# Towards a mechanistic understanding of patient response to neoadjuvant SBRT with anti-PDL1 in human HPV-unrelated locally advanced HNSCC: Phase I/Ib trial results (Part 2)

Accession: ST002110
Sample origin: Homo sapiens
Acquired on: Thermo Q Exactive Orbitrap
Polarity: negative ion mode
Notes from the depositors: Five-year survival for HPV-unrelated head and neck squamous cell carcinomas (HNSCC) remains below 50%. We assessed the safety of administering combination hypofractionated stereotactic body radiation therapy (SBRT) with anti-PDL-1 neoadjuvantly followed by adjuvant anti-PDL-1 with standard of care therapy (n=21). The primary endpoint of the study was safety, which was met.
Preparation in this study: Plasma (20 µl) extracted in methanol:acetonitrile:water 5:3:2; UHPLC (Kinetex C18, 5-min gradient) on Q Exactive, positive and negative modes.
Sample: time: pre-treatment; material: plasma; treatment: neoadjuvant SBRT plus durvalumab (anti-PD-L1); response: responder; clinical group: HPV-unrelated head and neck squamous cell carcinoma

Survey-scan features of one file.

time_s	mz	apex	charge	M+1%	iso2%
248	180.077	1.7e4	-	-	-
248	163.967	1.3e4	-	-	-
248	145.922	1.2e4	-	-	-
248	199.062	9.8e3	-	-	-
248	155.035	9.7e3	-	-	-
248	203.057	1.1e4	-	-	-
248	232.083	9.2e3	-	-	-
249	111.055	2.2e4	-	-	-
249	254.961	1.5e4	-	-	-
249	167.056	1.3e4	-	-	-
249	165.066	8.0e3	-	-	-
249	121.039	1.0e5	-	-	-
249	166.061	4.3e4	-	-	-
249	110.043	3.8e4	-	-	-
249	231.937	3.7e4	-	-	-
249	125.054	2.2e4	-	-	-
249	101.932	1.9e4	-	-	-
249	176.046	1.6e4	-	-	-
249	190.061	1.3e4	-	-	-
249	184.985	1.2e4	-	-	-
249	207.088	1.1e4	-	-	-
249	154.935	1.0e4	-	-	-
249	80.915	8.8e3	-	-	-
249	155.107	8.1e3	-	-	-
249	163.889	7.2e3	-	-	-
250	110.969	7.5e3	-	-	-
251	238.834	5.5e4	-	-	-
251	168.077	1.3e4	-	-	-
251	137.054	1.3e4	-	-	-
252	179.056	3.6e4	-	-	-
252	218.963	2.3e4	-	-	-
252	176.057	9.8e3	-	-	-
252	112.936	9.5e3	-	-	-
252	163.050	9.3e3	-	-	-
252	126.066	9.2e3	-	-	-
252	142.061	8.7e3	-	-	-
252	86.023	2.1e5	-	-	-
252	85.039	1.5e4	-	-	-
252	144.040	1.1e4	-	-	-
252	100.924	1.0e4	-	-	-
252	145.097	9.2e3	-	-	-
252	142.974	8.7e3	-	-	-
252	146.897	8.5e3	-	-	-
252	209.067	8.4e3	-	-	-
253	256.865	1.5e4	-	-	-
253	166.890	6.6e3	-	-	-
253	254.865	1.3e4	-	-	-
253	117.019	1.0e4	-	-	-
253	156.943	7.2e3	-	-	-
254	183.102	6.3e3	-	-	-
254	258.868	5.7e3	-	-	-
255	96.976	2.9e4	-	-	-
255	264.952	6.4e3	-	-	-
255	96.983	7.1e3	-	-	-
255	252.865	6.5e3	-	-	-
255	178.962	5.9e3	-	-	-
256	126.038	6.7e3	-	-	-
256	97.028	6.2e3	-	-	-
256	334.797	5.6e3	-	-	-
257	129.018	2.1e4	-	-	-
257	253.866	1.0e4	-	-	-
257	130.956	9.7e3	-	-	-
257	133.922	8.6e3	-	-	-
257	105.959	6.5e3	-	-	-
257	153.041	6.4e3	-	-	-
257	110.071	6.3e3	-	-	-
257	250.867	1.1e4	-	-	-
257	151.014	8.2e3	-	-	-
257	183.946	7.6e3	-	-	-
258	214.859	6.3e3	-	-	-
259	106.003	7.2e3	-	-	-
259	255.866	5.7e3	-	-	-
259	76.957	5.3e3	-	-	-
259	269.861	4.9e3	-	-	-
260	312.927	7.1e3	-	-	-
260	128.009	5.2e3	-	-	-
261	115.002	7.3e3	-	-	-
261	145.014	6.4e3	-	-	-
261	163.025	5.7e3	-	-	-
261	294.831	1.5e4	-	-	-
261	131.045	8.5e3	-	-	-
261	173.117	5.8e3	-	-	-
261	306.960	5.8e3	-	-	-
262	200.858	1.1e4	-	-	-
262	272.861	9.8e3	-	-	-
262	144.029	9.0e3	-	-	-
262	161.082	7.5e3	-	-	-
262	183.102	6.8e3	-	-	-
262	183.933	6.3e3	-	-	-
262	100.014	5.8e3	-	-	-
262	124.058	5.7e3	-	-	-
262	76.002	5.6e3	-	-	-
262	116.042	5.4e3	-	-	-
262	264.952	4.9e3	-	-	-
262	134.046	7.4e3	-	-	-
262	121.014	5.1e3	-	-	-
262	126.864	4.8e3	-	-	-
263	141.019	7.1e3	-	-	-
263	130.086	5.7e3	-	-	-
263	111.038	5.3e3	-	-	-
264	146.897	6.5e3	-	-	-
265	182.861	6.5e3	-	-	-
265	96.983	5.4e3	-	-	-
265	232.979	4.4e3	-	-	-
265	182.856	6.8e3	-	-	-
265	136.971	5.8e3	-	-	-
265	201.077	5.6e3	-	-	-
265	76.011	4.7e3	-	-	-
265	164.082	4.3e3	-	-	-
265	141.922	4.0e3	-	-	-
265	129.018	1.2e4	-	-	-
265	98.043	5.8e3	-	-	-
266	87.027	5.8e3	-	-	-
266	115.002	6.2e3	-	-	-
267	96.976	2.2e4	-	-	-
267	353.010	7.3e3	-	-	-
267	148.014	6.9e3	-	-	-
267	189.041	5.5e3	-	-	-
267	145.024	5.4e3	-	-	-
267	166.025	5.4e3	-	-	-
267	156.954	4.2e3	-	-	-
267	202.073	4.8e3	-	-	-
268	179.859	6.6e3	-	-	-
268	184.949	7.0e3	-	-	-
268	344.005	5.7e3	-	-	-
268	254.961	4.3e3	-	-	-
270	110.974	1.3e4	-	-	-
270	136.897	1.2e4	-	-	-
270	165.077	7.1e3	-	-	-
270	150.001	6.4e3	-	-	-
270	241.217	5.6e3	-	-	-
270	190.855	5.4e3	-	-	-
270	194.853	5.1e3	-	-	-
270	126.864	4.9e3	-	-	-
270	152.034	4.9e3	-	-	-
271	264.952	5.6e3	-	-	-
271	92.013	4.9e3	-	-	-
271	121.014	4.7e3	-	-	-
271	130.086	6.3e3	-	-	-
272	174.066	6.8e3	-	-	-
272	149.060	5.3e3	-	-	-
272	83.049	4.1e3	-	-	-
272	96.983	5.3e3	-	-	-
272	117.918	5.1e3	-	-	-
272	143.914	5.1e3	-	-	-
273	126.934	4.7e3	-	-	-
273	135.066	4.5e3	-	-	-
274	115.002	6.7e3	-	-	-
274	203.056	5.9e3	-	-	-
274	128.070	5.7e3	-	-	-
275	131.045	9.1e3	-	-	-
275	137.071	7.2e3	-	-	-
275	180.077	6.8e3	-	-	-
275	291.083	6.5e3	-	-	-
275	116.971	6.0e3	-	-	-
275	126.038	5.9e3	-	-	-
275	183.933	5.6e3	-	-	-
275	125.059	5.5e3	-	-	-
275	183.946	5.2e3	-	-	-
275	114.988	4.9e3	-	-	-
275	133.059	4.3e3	-	-	-
275	129.018	1.2e4	-	-	-
275	216.900	6.1e3	-	-	-
275	168.077	5.5e3	-	-	-
275	193.854	5.1e3	-	-	-
275	116.042	5.0e3	-	-	-
275	145.097	5.0e3	-	-	-
275	154.050	4.8e3	-	-	-
276	88.987	1.1e5	-	-	-
276	210.848	9.6e3	-	-	-
276	214.949	7.9e3	-	-	-
276	183.066	7.6e3	-	-	-
276	166.993	6.7e3	-	-	-
276	482.961	6.3e3	-	-	-
276	146.897	6.0e3	-	-	-
276	136.971	5.9e3	-	-	-
276	93.000	5.9e3	-	-	-
276	179.859	5.9e3	-	-	-
276	76.957	5.8e3	-	-	-
276	129.988	5.4e3	-	-	-
276	126.864	5.2e3	-	-	-
276	76.011	4.8e3	-	-	-
276	209.067	5.8e3	-	-	-
276	152.034	5.1e3	-	-	-
276	264.952	4.4e3	-	-	-
277	190.954	6.1e3	-	-	-
277	150.001	5.8e3	-	-	-
277	121.014	5.7e3	-	-	-
277	90.932	4.9e3	-	-	-
277	130.058	4.8e3	-	-	-
277	100.014	4.5e3	-	-	-
277	163.025	5.6e3	-	-	-
277	340.796	5.1e3	-	-	-
280	166.025	5.7e3	-	-	-
280	243.909	4.7e3	-	-	-
280	153.091	4.4e3	-	-	-
280	154.013	4.2e3	-	-	-
280	131.035	1.6e4	-	-	-
282	136.897	1.1e4	-	-	-
282	180.972	6.5e3	-	-	-
